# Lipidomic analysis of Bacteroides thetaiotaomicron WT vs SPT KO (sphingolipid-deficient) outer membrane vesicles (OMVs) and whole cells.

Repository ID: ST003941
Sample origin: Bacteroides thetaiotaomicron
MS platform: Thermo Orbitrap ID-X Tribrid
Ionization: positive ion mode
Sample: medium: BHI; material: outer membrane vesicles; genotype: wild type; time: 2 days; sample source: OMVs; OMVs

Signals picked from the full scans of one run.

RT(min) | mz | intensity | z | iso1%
13.60 | 644.857 | 6.2e4 | - | -
13.60 | 829.749 | 5.9e4 | - | -
13.60 | 381.899 | 5.0e4 | - | -
13.61 | 734.749 | 1.6e5 | - | -
13.61 | 592.808 | 1.5e5 | - | -
13.61 | 229.937 | 1.2e5 | - | -
13.61 | 932.695 | 1.1e5 | - | -
13.61 | 597.809 | 1.1e5 | - | -
13.61 | 583.823 | 1.1e5 | - | -
13.61 | 514.844 | 9.5e4 | - | -
13.61 | 481.854 | 9.3e4 | - | -
13.61 | 864.758 | 8.2e4 | - | -
13.61 | 416.856 | 7.9e4 | - | -
13.61 | 836.785 | 7.1e4 | - | -
13.61 | 509.885 | 6.0e4 | - | -
13.61 | 747.774 | 5.3e4 | - | -
13.61 | 578.792 | 1.4e5 | - | -
13.61 | 860.610 | 1.0e5 | - | -
13.61 | 774.761 | 9.2e4 | - | -
13.61 | 236.072 | 8.4e4 | - | -
13.61 | 708.750 | 8.2e4 | - | -
13.61 | 706.773 | 7.5e4 | - | -
13.61 | 722.766 | 7.4e4 | - | -
13.61 | 336.913 | 7.3e4 | - | -
13.61 | 676.789 | 6.8e4 | - | -
13.61 | 283.908 | 6.7e4 | - | -
13.61 | 952.725 | 6.2e4 | - | -
13.61 | 901.734 | 5.9e4 | - | -
13.61 | 974.683 | 5.6e4 | - | -
13.61 | 558.868 | 5.2e4 | - | -
13.61 | 504.845 | 5.0e4 | - | -
13.62 | 548.838 | 4.0e5 | - | -
13.62 | 476.865 | 1.4e5 | - | -
13.62 | 308.936 | 8.7e4 | - | -
13.62 | 792.747 | 6.0e4 | - | -
13.62 | 263.934 | 5.7e4 | - | -
13.62 | 555.846 | 5.7e4 | - | -
13.62 | 360.888 | 5.2e4 | - | -
13.63 | 232.928 | 2.3e5 | - | -
13.63 | 652.855 | 8.5e4 | - | -
13.63 | 770.774 | 8.3e4 | - | -
13.63 | 628.794 | 8.2e4 | - | -
13.63 | 458.275 | 5.9e4 | - | -
13.63 | 376.902 | 3.2e5 | - | -
13.63 | 746.783 | 1.9e5 | - | -
13.63 | 297.924 | 1.2e5 | - | -
13.63 | 534.858 | 5.4e4 | - | -
13.63 | 286.898 | 5.2e4 | - | -
13.64 | 516.822 | 3.4e5 | - | -
13.64 | 456.865 | 1.2e5 | - | -
13.64 | 912.712 | 1.1e5 | - | -
13.64 | 876.741 | 1.1e5 | - | -
13.64 | 745.775 | 6.0e4 | - | -
13.64 | 549.841 | 5.4e4 | - | -
13.64 | 668.804 | 5.4e4 | - | -
13.65 | 672.779 | 3.2e5 | - | -
13.65 | 631.803 | 1.1e5 | - | -
13.65 | 695.786 | 5.6e4 | - | -
13.65 | 820.747 | 5.3e4 | - | -
13.65 | 662.987 | 5.1e4 | - | -
13.65 | 454.851 | 3.5e5 | - | -
13.65 | 702.786 | 6.4e4 | - | -
13.65 | 1027.691 | 5.2e4 | - | -
13.66 | 365.912 | 8.1e4 | - | -
13.67 | 443.304 | 2.5e5 | - | -
13.67 | 611.812 | 9.1e4 | - | -
13.67 | 528.842 | 8.8e4 | - | -
13.67 | 532.830 | 8.1e4 | - | -
13.67 | 795.754 | 7.1e4 | - | -
13.67 | 512.416 | 5.4e4 | - | -
13.68 | 232.928 | 2.0e5 | - | -
13.68 | 808.754 | 2.0e5 | - | -
13.68 | 500.883 | 1.5e5 | - | -
13.68 | 741.769 | 7.0e4 | - | -
13.68 | 681.805 | 5.5e4 | - | -
13.68 | 802.787 | 5.4e4 | - | -
13.68 | 621.813 | 5.2e4 | - | -
13.69 | 332.316 | 7.4e4 | - | -
13.69 | 654.818 | 6.9e4 | - | -
13.69 | 944.729 | 5.1e4 | - | -
13.69 | 1014.696 | 6.9e4 | - | -
13.69 | 634.812 | 5.4e4 | - | -
13.69 | 764.770 | 5.3e4 | - | -
13.69 | 685.803 | 5.1e4 | - | -
13.70 | 788.772 | 8.0e4 | - | -
13.71 | 626.797 | 6.0e4 | - | -
13.71 | 814.771 | 5.4e4 | - | -
13.72 | 926.727 | 5.1e4 | - | -
13.72 | 640.817 | 5.1e4 | - | -
13.73 | 384.868 | 8.3e4 | - | -
13.73 | 673.782 | 5.6e4 | - | -
13.74 | 237.079 | 6.6e4 | - | -
13.74 | 616.825 | 2.0e5 | - | -
13.75 | 601.799 | 5.9e4 | - | -
13.76 | 486.867 | 2.0e5 | - | -
13.76 | 699.790 | 6.1e4 | - | -
13.76 | 390.885 | 5.7e4 | - | -
13.77 | 226.952 | 9.3e4 | - | -
13.77 | 528.856 | 5.8e4 | - | -
13.77 | 981.882 | 5.8e4 | - | -
13.77 | 825.744 | 5.6e4 | - | -
13.78 | 590.827 | 1.2e5 | - | -
13.78 | 638.309 | 5.2e4 | - | -
13.78 | 232.928 | 1.4e5 | - | -
13.78 | 554.855 | 7.6e4 | - | -
13.79 | 559.811 | 7.7e4 | - | -
13.80 | 757.756 | 5.7e4 | - | -
13.80 | 627.799 | 8.2e4 | - | -
13.81 | 694.784 | 5.1e4 | - | -
13.82 | 322.898 | 8.9e4 | - | -
13.83 | 669.787 | 6.0e4 | - | -
13.83 | 565.828 | 6.6e4 | - | -
13.83 | 633.816 | 5.0e4 | - | -
13.84 | 367.883 | 9.1e4 | - | -
13.85 | 533.812 | 5.7e4 | - | -
13.89 | 305.912 | 6.1e4 | - | -
13.89 | 471.841 | 1.1e5 | - | -
13.90 | 435.870 | 7.8e4 | - | -
13.90 | 262.923 | 7.3e4 | - | -
13.90 | 298.894 | 5.3e4 | - | -
13.91 | 497.841 | 1.0e5 | - | -
13.91 | 226.180 | 8.3e4 | - | -
13.92 | 409.871 | 5.4e4 | - | -
13.96 | 539.829 | 6.8e4 | - | -
13.97 | 434.882 | 8.9e4 | - | -
13.98 | 341.883 | 6.0e4 | - | -
14.01 | 1274.007 | 7.1e4 | - | -
14.02 | 1287.020 | 5.8e4 | - | -
14.03 | 299.895 | 1.0e5 | - | -
14.03 | 273.896 | 5.1e4 | - | -
14.04 | 1276.354 | 3.4e5 | 1 | 127
14.04 | 655.979 | 5.5e4 | - | -
14.09 | 1273.004 | 8.0e4 | - | -
14.09 | 488.831 | 5.0e4 | - | -
14.11 | 648.972 | 5.0e4 | - | -
14.11 | 429.853 | 1.4e5 | - | -
14.12 | 403.854 | 8.6e4 | - | -
14.16 | 313.911 | 7.8e4 | - | -
14.16 | 420.844 | 6.1e4 | - | -
14.17 | 446.843 | 8.3e4 | - | -
14.17 | 249.918 | 9.2e4 | - | -
14.18 | 316.885 | 5.2e4 | - | -
14.18 | 576.801 | 5.1e4 | - | -
14.19 | 379.876 | 6.2e4 | - | -
14.19 | 280.924 | 5.9e4 | - | -
14.19 | 245.923 | 1.1e5 | - | -
14.19 | 508.814 | 8.4e4 | - | -
14.19 | 410.882 | 6.3e4 | - | -
14.19 | 573.827 | 5.6e4 | - | -
14.20 | 231.908 | 1.8e5 | - | -
14.20 | 263.934 | 1.6e5 | - | -
14.20 | 375.881 | 1.3e5 | - | -
14.20 | 443.869 | 1.1e5 | - | -
14.20 | 393.892 | 1.0e5 | - | -
14.20 | 277.950 | 7.6e4 | - | -
14.20 | 522.829 | 6.4e4 | - | -
14.21 | 361.866 | 1.3e5 | - | -
14.21 | 407.908 | 6.8e4 | - | -
14.21 | 638.772 | 5.6e4 | - | -
14.21 | 505.839 | 2.0e5 | 1 | 9
14.21 | 635.798 | 8.1e4 | - | -
14.21 | 519.855 | 7.2e4 | - | -
14.21 | 389.897 | 6.2e4 | - | -
14.21 | 457.885 | 5.6e4 | - | -
14.22 | 491.824 | 2.1e5 | - | -
14.22 | 621.782 | 1.1e5 | - | -
14.22 | 335.866 | 6.5e4 | - | -
14.23 | 310.936 | 1.5e5 | - | -
14.23 | 479.840 | 6.4e4 | - | -
14.23 | 330.896 | 5.8e4 | - | -
14.23 | 426.879 | 2.9e5 | 1 | 11
14.23 | 542.821 | 1.6e5 | - | -
14.23 | 465.824 | 8.4e4 | - | -
14.23 | 595.782 | 6.6e4 | - | -
14.23 | 494.866 | 6.1e4 | - | -
14.23 | 609.798 | 5.9e4 | - | -
14.24 | 260.959 | 3.5e5 | 1 | 7
14.24 | 362.885 | 1.6e5 | - | -
14.24 | 390.917 | 1.5e5 | - | -
14.24 | 570.852 | 8.5e4 | - | -
14.24 | 672.779 | 7.3e4 | - | -
14.24 | 345.879 | 5.5e4 | - | -
14.24 | 765.756 | 5.1e4 | - | -
14.25 | 578.792 | 1.5e5 | - | -
14.25 | 492.842 | 8.5e4 | - | -
14.25 | 802.737 | 5.5e4 | - | -
14.25 | 604.792 | 2.1e5 | 1 | 12
14.25 | 440.894 | 1.8e5 | 1 | 12
14.25 | 274.975 | 1.2e5 | - | -
14.25 | 708.750 | 7.3e4 | - | -
14.25 | 202.934 | 6.1e4 | - | -
14.25 | 478.826 | 5.5e4 | - | -
14.26 | 386.923 | 2.6e5 | 1 | 9
14.26 | 256.965 | 1.5e5 | - | -
14.26 | 686.794 | 1.0e5 | - | -
14.26 | 646.780 | 8.9e4 | - | -
14.26 | 864.707 | 5.9e4 | - | -
14.26 | 776.738 | 5.0e4 | - | -
14.27 | 618.807 | 2.6e5 | - | -
14.27 | 376.902 | 2.4e5 | - | -
